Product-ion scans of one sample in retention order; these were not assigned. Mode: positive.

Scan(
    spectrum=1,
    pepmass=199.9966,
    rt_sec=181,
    moz=np.array([106.9945, 116.9780, 120.9541, 122.9484, 138.9649, 140.9584, 150.9545, 156.9725, 158.9704, 168.9658, 174.9758, 176.9805, 177.9772, 194.9902]),
    y=np.array([48, 51, 76, 87, 245, 259, 123, 300, 818, 151, 374, 999, 51, 115])
)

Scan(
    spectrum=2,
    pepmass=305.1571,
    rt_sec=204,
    moz=np.array([242.9091, 244.0287, 245.8924, 260.9199, 263.9049, 305.1567]),
    y=np.array([50, 66, 45, 51, 105, 999])
)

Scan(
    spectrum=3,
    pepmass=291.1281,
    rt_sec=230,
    moz=np.array([119.0024, 126.0440, 138.0442, 139.0516, 145.0177, 152.0585, 161.0652, 163.0282, 181.0384, 189.0440, 207.0539, 225.0882, 233.0693, 247.1016, 251.0804, 269.1143, 277.0967, 291.1281]),
    y=np.array([145, 231, 140, 658, 324, 173, 621, 442, 149, 406, 463, 242, 518, 371, 251, 738, 334, 999])
)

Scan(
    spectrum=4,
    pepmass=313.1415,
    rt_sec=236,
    moz=np.array([139.0517, 145.0174, 152.0598, 160.0572, 161.0650, 163.0280, 183.0781, 189.0434, 207.0544, 225.0880, 233.0698, 238.0971, 247.1007, 251.0800, 269.1151, 277.0957, 291.1278, 313.1411]),
    y=np.array([238, 193, 95, 154, 437, 240, 110, 260, 277, 90, 330, 108, 109, 226, 244, 239, 466, 999])
)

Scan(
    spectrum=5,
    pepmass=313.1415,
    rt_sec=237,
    moz=np.array([126.0440, 139.0526, 145.0174, 152.0597, 160.0569, 161.0648, 163.0281, 183.0792, 189.0438, 203.0741, 207.0551, 233.0697, 247.1024, 251.0795, 269.1138, 277.0959, 291.1284, 313.1413]),
    y=np.array([150, 391, 292, 160, 229, 565, 265, 167, 351, 125, 387, 476, 187, 254, 244, 279, 673, 999])
)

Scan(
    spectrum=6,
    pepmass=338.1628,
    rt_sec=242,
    moz=np.array([139.0515, 145.0172, 161.0641, 163.0274, 183.0776, 189.0428, 207.0537, 233.0689, 234.0738, 251.0809, 261.1322, 277.0956, 294.9161, 313.1430, 331.1689, 335.6555, 336.1568, 338.1611]),
    y=np.array([197, 232, 299, 370, 156, 318, 326, 390, 159, 303, 128, 302, 182, 141, 139, 999, 322, 340])
)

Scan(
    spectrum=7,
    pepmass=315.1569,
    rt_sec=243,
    moz=np.array([139.0526, 145.0167, 161.0649, 163.0282, 174.0740, 181.0383, 183.0774, 189.0441, 196.0876, 207.0541, 218.0980, 233.0699, 251.0804, 271.1296, 277.0949, 293.1436, 313.1411, 315.1571]),
    y=np.array([114, 247, 249, 257, 219, 151, 154, 367, 190, 477, 110, 609, 490, 163, 430, 431, 104, 999])
)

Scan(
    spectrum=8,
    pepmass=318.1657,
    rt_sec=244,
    moz=np.array([111.0443, 145.0173, 161.0661, 162.0609, 163.0264, 183.0779, 189.0428, 205.0922, 207.0547, 233.0696, 234.0739, 251.0779, 252.0845, 277.0981, 278.0972, 315.1552, 315.6586, 316.1584]),
    y=np.array([533, 609, 218, 232, 335, 335, 767, 213, 918, 732, 248, 345, 205, 445, 317, 221, 999, 340])
)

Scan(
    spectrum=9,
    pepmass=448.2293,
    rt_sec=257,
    moz=np.array([89.0601, 99.0445, 133.0861, 233.0700, 305.1578, 347.1676, 349.1826, 375.1992, 391.1938, 393.2095, 419.2247, 423.2075, 435.2204, 437.2354, 445.2204, 445.7224, 446.2237, 448.2292]),
    y=np.array([37, 28, 29, 22, 22, 29, 33, 24, 36, 38, 25, 26, 41, 31, 217, 139, 45, 999])
)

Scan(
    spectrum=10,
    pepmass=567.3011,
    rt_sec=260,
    moz=np.array([89.0607, 133.0858, 177.1121, 217.1053, 261.1301, 277.0963, 305.1570, 349.1831, 393.2095, 437.2358, 481.2639, 542.2787, 542.7798, 564.2918, 564.7936, 565.2943, 565.7954, 567.3001]),
    y=np.array([49, 54, 17, 23, 28, 18, 30, 34, 53, 40, 19, 48, 29, 655, 392, 196, 50, 999])
)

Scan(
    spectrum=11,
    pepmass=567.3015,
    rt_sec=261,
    moz=np.array([87.0451, 89.0603, 133.0863, 155.0704, 177.1124, 261.1305, 305.1571, 349.1832, 393.2098, 437.2361, 481.2628, 542.2802, 542.7807, 564.2921, 564.7943, 565.2947, 565.7957, 567.3010]),
    y=np.array([26, 89, 111, 25, 35, 28, 34, 41, 49, 56, 32, 43, 25, 579, 367, 166, 44, 999])
)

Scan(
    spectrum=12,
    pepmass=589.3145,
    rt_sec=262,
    moz=np.array([89.0606, 133.0862, 177.1129, 217.1052, 261.1311, 305.1575, 349.1833, 393.2099, 437.2361, 481.2622, 564.2920, 564.7941, 565.2900, 586.3052, 586.8068, 587.3081, 587.8086, 589.3138]),
    y=np.array([46, 53, 19, 19, 24, 28, 30, 41, 43, 29, 36, 17, 13, 609, 345, 145, 48, 999])
)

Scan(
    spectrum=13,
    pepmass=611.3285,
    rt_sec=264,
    moz=np.array([89.0604, 133.0864, 177.1126, 217.1052, 261.1308, 305.1581, 349.1834, 393.2104, 437.2358, 481.2624, 525.2894, 586.3058, 586.8091, 608.3185, 608.8206, 609.3213, 609.8232, 611.3275]),
    y=np.array([51, 59, 17, 17, 24, 26, 25, 36, 35, 26, 12, 32, 19, 639, 370, 179, 54, 999])
)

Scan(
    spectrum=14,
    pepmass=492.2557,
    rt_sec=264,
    moz=np.array([89.0603, 99.0442, 133.0864, 177.1123, 347.1694, 349.1842, 375.2006, 391.1948, 393.2105, 419.2252, 435.2220, 437.2363, 479.2455, 481.2645, 489.2473, 489.7487, 490.2511, 492.2561]),
    y=np.array([28, 18, 25, 12, 14, 18, 14, 23, 24, 14, 26, 25, 23, 23, 126, 92, 40, 999])
)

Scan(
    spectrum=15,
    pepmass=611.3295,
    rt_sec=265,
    moz=np.array([87.0451, 89.0606, 133.0863, 155.0707, 177.1123, 261.1314, 305.1569, 349.1842, 393.2098, 437.2366, 481.2624, 525.2889, 586.3053, 608.3191, 608.8207, 609.3214, 609.8229, 611.3275]),
    y=np.array([18, 87, 105, 18, 34, 22, 27, 32, 39, 48, 36, 21, 26, 566, 319, 158, 47, 999])
)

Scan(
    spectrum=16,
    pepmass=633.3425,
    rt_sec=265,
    moz=np.array([89.0607, 133.0862, 177.1123, 217.1052, 261.1310, 305.1577, 349.1833, 393.2104, 437.2361, 481.2623, 525.2884, 608.3190, 608.8209, 630.3318, 630.8337, 631.3347, 631.8358, 633.3403]),
    y=np.array([47, 65, 23, 14, 17, 24, 23, 29, 33, 26, 13, 23, 15, 566, 341, 164, 48, 999])
)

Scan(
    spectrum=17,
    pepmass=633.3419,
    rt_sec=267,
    moz=np.array([87.0449, 89.0605, 133.0862, 177.1124, 261.1313, 305.1571, 349.1833, 393.2103, 437.2365, 481.2626, 525.2885, 608.3193, 608.8198, 630.3319, 630.8334, 631.3347, 631.8373, 633.3406]),
    y=np.array([15, 63, 77, 23, 21, 26, 26, 35, 45, 36, 22, 26, 16, 554, 332, 161, 49, 999])
)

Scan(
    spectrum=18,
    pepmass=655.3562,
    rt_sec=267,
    moz=np.array([89.0605, 133.0861, 177.1124, 217.1054, 261.1316, 305.1572, 349.1841, 393.2102, 437.2359, 481.2628, 525.2888, 630.3325, 630.8336, 652.3450, 652.8466, 653.3475, 653.8484, 655.3536]),
    y=np.array([48, 68, 24, 13, 18, 22, 22, 27, 34, 28, 18, 18, 12, 549, 330, 170, 50, 999])
)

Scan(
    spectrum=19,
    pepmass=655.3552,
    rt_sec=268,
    moz=np.array([89.0606, 133.0863, 177.1125, 217.1044, 261.1310, 305.1573, 349.1836, 393.2093, 437.2365, 481.2627, 525.2880, 630.3317, 630.8327, 652.3450, 652.8468, 653.3473, 653.8489, 655.3537]),
    y=np.array([54, 69, 23, 13, 19, 23, 23, 31, 40, 37, 24, 21, 13, 532, 334, 162, 50, 999])
)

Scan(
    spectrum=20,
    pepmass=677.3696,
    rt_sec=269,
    moz=np.array([87.0447, 89.0603, 133.0862, 177.1125, 261.1304, 287.1494, 305.1572, 349.1834, 393.2098, 437.2359, 481.2622, 525.2889, 652.3459, 674.3580, 674.8599, 675.3606, 675.8618, 677.3666]),
    y=np.array([12, 51, 86, 33, 18, 12, 23, 26, 27, 35, 32, 23, 16, 535, 353, 173, 56, 999])
)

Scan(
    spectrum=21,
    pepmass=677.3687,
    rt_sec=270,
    moz=np.array([89.0606, 133.0863, 177.1126, 217.1051, 261.1316, 305.1579, 349.1833, 393.2105, 437.2364, 481.2625, 525.2891, 569.3145, 652.3461, 674.3583, 674.8599, 675.3608, 675.8622, 677.3670]),
    y=np.array([51, 71, 25, 12, 17, 21, 23, 27, 37, 37, 28, 13, 16, 509, 335, 167, 51, 999])
)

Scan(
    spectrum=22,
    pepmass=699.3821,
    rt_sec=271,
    moz=np.array([87.0450, 89.0605, 133.0864, 155.0712, 177.1126, 261.1311, 305.1580, 349.1836, 393.2100, 437.2358, 481.2627, 525.2892, 569.3149, 696.3715, 696.8730, 697.3741, 697.8762, 699.3803]),
    y=np.array([12, 57, 92, 12, 36, 16, 25, 26, 29, 36, 36, 29, 15, 506, 359, 178, 56, 999])
)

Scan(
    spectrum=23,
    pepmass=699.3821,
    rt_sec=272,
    moz=np.array([87.0446, 89.0605, 133.0862, 177.1125, 261.1317, 305.1575, 349.1841, 393.2098, 437.2366, 481.2621, 525.2885, 569.3148, 674.3575, 696.3713, 696.8730, 697.3741, 697.8755, 699.3802]),
    y=np.array([12, 54, 73, 29, 16, 21, 24, 28, 34, 39, 31, 16, 12, 499, 348, 170, 56, 999])
)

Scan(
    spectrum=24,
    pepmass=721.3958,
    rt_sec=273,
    moz=np.array([87.0452, 89.0607, 133.0863, 155.0711, 177.1127, 261.1312, 305.1578, 349.1840, 393.2099, 437.2378, 481.2626, 525.2886, 569.3154, 718.3850, 718.8867, 719.3879, 719.8885, 721.3938]),
    y=np.array([12, 61, 105, 13, 40, 17, 21, 24, 30, 33, 39, 34, 19, 491, 351, 173, 60, 999])
)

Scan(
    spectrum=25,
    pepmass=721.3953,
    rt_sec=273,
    moz=np.array([87.0448, 89.0606, 133.0864, 177.1124, 261.1313, 287.1485, 305.1577, 349.1837, 393.2103, 437.2367, 481.2629, 525.2893, 569.3152, 718.3851, 718.8865, 719.3881, 719.8892, 721.3937]),
    y=np.array([11, 54, 84, 32, 16, 10, 22, 25, 27, 37, 41, 37, 21, 462, 336, 167, 56, 999])
)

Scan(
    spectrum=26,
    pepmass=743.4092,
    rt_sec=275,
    moz=np.array([87.0448, 89.0605, 133.0864, 177.1129, 261.1315, 305.1576, 349.1843, 393.2107, 437.2368, 481.2628, 525.2892, 569.3170, 613.3421, 740.3987, 740.9006, 741.4014, 741.9020, 743.4075]),
    y=np.array([15, 62, 98, 38, 15, 22, 26, 30, 37, 39, 39, 28, 13, 412, 333, 159, 53, 999])
)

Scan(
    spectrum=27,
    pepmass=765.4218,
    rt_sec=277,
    moz=np.array([87.0449, 89.0606, 133.0862, 177.1124, 261.1316, 305.1573, 349.1837, 393.2090, 437.2369, 481.2625, 525.2886, 569.3148, 613.3403, 762.4109, 762.9126, 763.4135, 763.9149, 765.4199]),
    y=np.array([12, 56, 102, 43, 14, 20, 26, 28, 35, 41, 41, 33, 17, 377, 304, 147, 57, 999])
)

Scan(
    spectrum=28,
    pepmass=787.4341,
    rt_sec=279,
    moz=np.array([87.0451, 89.0607, 133.0862, 177.1122, 261.1315, 305.1570, 349.1840, 393.2095, 437.2366, 481.2625, 525.2881, 569.3148, 613.3401, 784.4244, 784.9260, 785.4269, 785.9290, 787.4332]),
    y=np.array([14, 55, 110, 47, 15, 19, 24, 31, 32, 40, 40, 36, 23, 300, 274, 135, 52, 999])
)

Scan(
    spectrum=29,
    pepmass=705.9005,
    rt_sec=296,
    moz=np.array([87.0456, 89.0608, 133.0859, 177.1126, 261.1306, 305.1576, 349.1853, 393.2107, 437.2372, 481.2621, 525.2855, 569.3143, 570.3162, 613.3433, 657.3735, 701.3901, 704.3845, 705.8909]),
    y=np.array([190, 782, 999, 489, 183, 241, 228, 452, 390, 485, 774, 540, 174, 390, 269, 197, 321, 480])
)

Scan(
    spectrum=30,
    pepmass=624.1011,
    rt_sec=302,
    moz=np.array([393.9727, 413.9786, 427.2144, 428.2198, 445.2271, 446.2322, 455.9887, 475.9942, 477.9896, 525.1847, 526.1854, 527.1817, 540.0043, 543.1942, 544.1973, 545.1942, 558.0168, 622.0294]),
    y=np.array([19, 15, 73, 17, 119, 29, 17, 17, 29, 114, 38, 18, 92, 155, 57, 16, 32, 999])
)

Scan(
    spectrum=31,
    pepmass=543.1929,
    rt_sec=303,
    moz=np.array([371.2596, 409.2004, 413.2280, 425.1794, 427.2148, 428.2214, 431.2387, 443.1913, 444.1911, 445.2261, 446.2300, 447.2346, 463.2302, 525.1842, 526.1865, 527.1772, 540.2930, 543.1921]),
    y=np.array([104, 92, 198, 99, 544, 97, 253, 239, 91, 999, 320, 83, 145, 575, 198, 87, 71, 733])
)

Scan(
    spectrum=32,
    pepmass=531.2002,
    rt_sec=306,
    moz=np.array([142.9387, 160.9478, 355.2649, 394.2125, 411.2428, 412.2257, 413.2238, 413.2654, 415.2420, 417.2366, 418.2407, 429.2256, 430.2365, 435.2524, 448.2464, 528.2010, 529.1984, 531.1966]),
    y=np.array([999, 36, 62, 46, 82, 117, 39, 135, 60, 183, 37, 27, 98, 95, 65, 65, 50, 143])
)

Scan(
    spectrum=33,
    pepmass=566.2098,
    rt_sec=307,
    moz=np.array([355.2633, 393.2102, 411.2214, 412.2236, 429.2315, 430.2363, 445.2267, 447.2430, 448.2444, 465.2531, 491.1805, 509.1883, 525.1854, 527.1991, 528.2023, 543.1913, 545.2097, 546.2133]),
    y=np.array([96, 122, 364, 84, 388, 78, 82, 339, 85, 70, 94, 236, 54, 999, 188, 48, 331, 74])
)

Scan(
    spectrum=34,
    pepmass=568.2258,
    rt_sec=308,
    moz=np.array([355.2631, 393.2105, 394.2149, 411.2218, 412.2240, 429.2311, 430.2353, 447.2417, 448.2461, 465.2524, 491.1776, 509.1877, 510.1906, 527.1992, 528.2029, 529.2005, 545.2081, 546.2128]),
    y=np.array([97, 161, 43, 406, 94, 420, 114, 373, 101, 88, 112, 231, 64, 999, 301, 83, 329, 97])
)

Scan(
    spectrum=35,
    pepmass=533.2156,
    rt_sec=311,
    moz=np.array([142.9385, 144.9366, 355.2623, 356.2634, 399.2279, 411.2493, 413.2689, 414.2700, 415.2379, 415.3206, 417.2387, 418.2422, 433.2262, 435.2486, 436.2534, 447.2397, 531.1993, 533.2148]),
    y=np.array([999, 32, 33, 20, 23, 57, 133, 26, 68, 50, 205, 55, 28, 91, 29, 21, 54, 162])
)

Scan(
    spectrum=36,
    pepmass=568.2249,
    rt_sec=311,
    moz=np.array([355.2609, 393.2107, 411.2215, 412.2245, 427.2166, 429.2316, 430.2361, 445.2302, 447.2428, 448.2462, 465.2548, 491.1787, 509.1927, 527.1990, 528.2017, 529.1979, 543.1967, 545.2101]),
    y=np.array([104, 152, 500, 113, 72, 498, 110, 116, 481, 113, 97, 143, 249, 999, 320, 87, 100, 335])
)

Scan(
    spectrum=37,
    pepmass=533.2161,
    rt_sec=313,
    moz=np.array([142.9384, 144.9365, 160.9491, 355.2606, 411.2472, 413.2654, 414.2735, 415.2370, 417.2375, 418.2409, 427.2159, 435.2451, 436.2506, 445.2221, 465.2478, 483.2633, 531.1964, 533.2144]),
    y=np.array([999, 56, 33, 67, 48, 109, 30, 40, 153, 41, 31, 75, 40, 31, 78, 74, 116, 265])
)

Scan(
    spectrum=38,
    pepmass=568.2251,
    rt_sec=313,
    moz=np.array([393.2101, 411.2209, 412.2221, 427.2143, 429.2316, 430.2350, 445.2249, 447.2411, 448.2451, 491.1752, 509.1903, 510.1911, 525.1818, 527.1981, 528.2037, 543.1943, 545.2092, 546.2128]),
    y=np.array([262, 801, 185, 152, 651, 180, 218, 470, 146, 126, 388, 112, 145, 999, 307, 136, 474, 130])
)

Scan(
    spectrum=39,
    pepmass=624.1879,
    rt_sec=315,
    moz=np.array([393.9702, 411.2199, 415.9712, 429.2318, 447.2406, 455.9888, 475.9944, 477.9896, 509.1868, 527.1995, 528.2003, 529.2013, 540.0077, 541.0054, 543.1956, 545.2095, 558.0178, 622.0289]),
    y=np.array([15, 19, 12, 20, 30, 17, 18, 48, 24, 118, 31, 15, 99, 16, 13, 52, 38, 999])
)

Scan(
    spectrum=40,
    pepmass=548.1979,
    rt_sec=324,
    moz=np.array([353.2457, 371.2582, 409.2073, 411.2213, 427.2141, 428.2165, 429.2191, 445.2246, 446.2305, 447.2388, 507.1704, 508.1790, 525.1819, 526.1830, 527.1883, 543.1963, 544.2002, 545.2004]),
    y=np.array([47, 67, 346, 46, 744, 182, 55, 999, 257, 51, 126, 59, 365, 84, 50, 200, 61, 45])
)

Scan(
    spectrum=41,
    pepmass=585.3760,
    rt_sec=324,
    moz=np.array([147.1167, 353.2439, 355.2600, 371.2628, 409.2039, 410.1859, 427.2150, 428.2168, 445.2261, 446.2298, 507.1766, 525.1812, 526.1821, 527.1949, 543.1921, 544.1998, 582.3737, 585.3770]),
    y=np.array([39, 39, 32, 56, 210, 30, 477, 55, 747, 91, 138, 440, 50, 57, 205, 37, 34, 999])
)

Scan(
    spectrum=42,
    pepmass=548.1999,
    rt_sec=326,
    moz=np.array([355.2603, 409.2039, 410.2044, 411.2185, 427.2158, 428.2207, 429.2329, 445.2269, 446.2287, 447.2335, 449.2703, 493.2077, 507.1748, 525.1805, 526.1878, 527.1936, 543.1914, 544.2042]),
    y=np.array([65, 275, 104, 84, 732, 175, 91, 999, 344, 127, 59, 55, 192, 306, 107, 114, 174, 63])
)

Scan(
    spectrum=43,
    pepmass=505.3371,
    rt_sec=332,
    moz=np.array([133.1006, 355.2627, 356.2686, 371.2562, 373.2716, 411.2473, 503.3191, 505.3357]),
    y=np.array([31, 185, 35, 25, 30, 43, 33, 999])
)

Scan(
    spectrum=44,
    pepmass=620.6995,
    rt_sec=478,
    moz=np.array([287.9460, 309.2768, 331.9537, 351.9623, 353.9503, 393.9731, 395.9625, 413.9761, 415.9745, 455.9843, 475.9930, 477.9891, 478.9844, 540.0070, 541.0150, 558.0181, 618.7036, 620.6979]),
    y=np.array([51, 80, 115, 57, 71, 183, 72, 115, 151, 164, 182, 349, 66, 999, 141, 288, 82, 150])
)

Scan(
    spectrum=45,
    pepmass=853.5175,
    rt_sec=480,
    moz=np.array([89.0611, 133.0836, 177.1145, 309.2779, 310.2834, 525.2864, 850.5055, 851.0069, 851.5092, 852.0073, 853.5152]),
    y=np.array([70, 67, 52, 750, 108, 47, 152, 183, 101, 40, 999])
)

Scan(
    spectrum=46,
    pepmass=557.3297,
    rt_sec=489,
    moz=np.array([240.9216, 307.2616, 308.2720, 557.3317]),
    y=np.array([55, 87, 55, 999])
)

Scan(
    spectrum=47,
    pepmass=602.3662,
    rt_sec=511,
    moz=np.array([309.2769, 310.2821, 349.1791, 599.3557, 602.3654]),
    y=np.array([220, 40, 36, 33, 999])
)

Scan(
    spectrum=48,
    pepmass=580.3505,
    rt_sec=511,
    moz=np.array([309.2798, 310.2809, 580.3521]),
    y=np.array([369, 98, 999])
)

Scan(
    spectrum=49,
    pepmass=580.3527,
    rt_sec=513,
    moz=np.array([265.2573, 309.2777, 310.2838, 580.3517]),
    y=np.array([37, 238, 69, 999])
)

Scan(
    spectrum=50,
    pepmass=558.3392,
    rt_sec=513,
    moz=np.array([309.2785, 310.2797, 558.3391]),
    y=np.array([216, 35, 999])
)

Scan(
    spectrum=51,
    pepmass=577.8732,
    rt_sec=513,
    moz=np.array([309.2794, 575.3707]),
    y=np.array([999, 148])
)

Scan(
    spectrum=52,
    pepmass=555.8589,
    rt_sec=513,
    moz=np.array([133.0871, 265.2519, 309.2802, 310.2863, 553.2578]),
    y=np.array([143, 145, 999, 241, 436])
)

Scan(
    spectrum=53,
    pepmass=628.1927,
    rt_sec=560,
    moz=np.array([73.0481, 223.0637, 224.0636, 225.0436, 266.9998, 281.0506, 285.0092, 286.0099, 297.0808, 299.0610, 300.0625, 301.0612, 355.0698, 356.0710, 357.0659, 359.0279, 371.1019, 429.0880]),
    y=np.array([88, 634, 123, 224, 128, 177, 347, 77, 86, 450, 119, 87, 999, 343, 178, 221, 225, 79])
)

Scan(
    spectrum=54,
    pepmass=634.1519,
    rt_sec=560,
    moz=np.array([223.0632, 224.0630, 225.0598, 226.0451, 227.0425, 282.0522, 285.0083, 287.0075, 300.0610, 301.0551, 355.0694, 356.0699, 357.0659, 358.0661, 359.0653, 373.1018, 374.1031, 634.1487]),
    y=np.array([117, 178, 168, 100, 104, 66, 71, 147, 65, 105, 121, 102, 255, 328, 81, 70, 77, 999])
)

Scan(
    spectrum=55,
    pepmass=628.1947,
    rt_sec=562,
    moz=np.array([73.0480, 149.0442, 223.0641, 224.0643, 225.0426, 266.9987, 281.0521, 285.0086, 286.0107, 299.0623, 300.0621, 341.0193, 355.0697, 356.0692, 357.0650, 359.0271, 371.1018, 429.0881]),
    y=np.array([92, 87, 592, 136, 211, 198, 216, 354, 116, 528, 136, 93, 999, 328, 202, 207, 233, 105])
)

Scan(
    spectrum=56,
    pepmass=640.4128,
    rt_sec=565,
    moz=np.array([87.0456, 458.8471, 640.4100]),
    y=np.array([224, 58, 999])
)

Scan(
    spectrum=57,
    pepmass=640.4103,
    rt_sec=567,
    moz=np.array([87.0455, 88.0471, 341.1954, 460.8127, 591.3782, 617.3989, 617.9111, 640.4102]),
    y=np.array([193, 54, 45, 46, 45, 60, 80, 999])
)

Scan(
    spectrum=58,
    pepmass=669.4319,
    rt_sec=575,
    moz=np.array([87.0456, 226.9511, 359.2043, 646.9189, 669.4309]),
    y=np.array([197, 34, 36, 48, 999])
)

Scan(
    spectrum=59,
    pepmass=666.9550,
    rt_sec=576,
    moz=np.array([87.0448, 646.4246]),
    y=np.array([999, 474])
)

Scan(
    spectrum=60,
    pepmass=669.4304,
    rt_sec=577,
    moz=np.array([87.0447, 311.2918, 341.1900, 646.4438, 646.9334, 669.4308]),
    y=np.array([112, 50, 55, 67, 117, 999])
)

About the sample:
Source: Mus musculus
MS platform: maXis
Preparation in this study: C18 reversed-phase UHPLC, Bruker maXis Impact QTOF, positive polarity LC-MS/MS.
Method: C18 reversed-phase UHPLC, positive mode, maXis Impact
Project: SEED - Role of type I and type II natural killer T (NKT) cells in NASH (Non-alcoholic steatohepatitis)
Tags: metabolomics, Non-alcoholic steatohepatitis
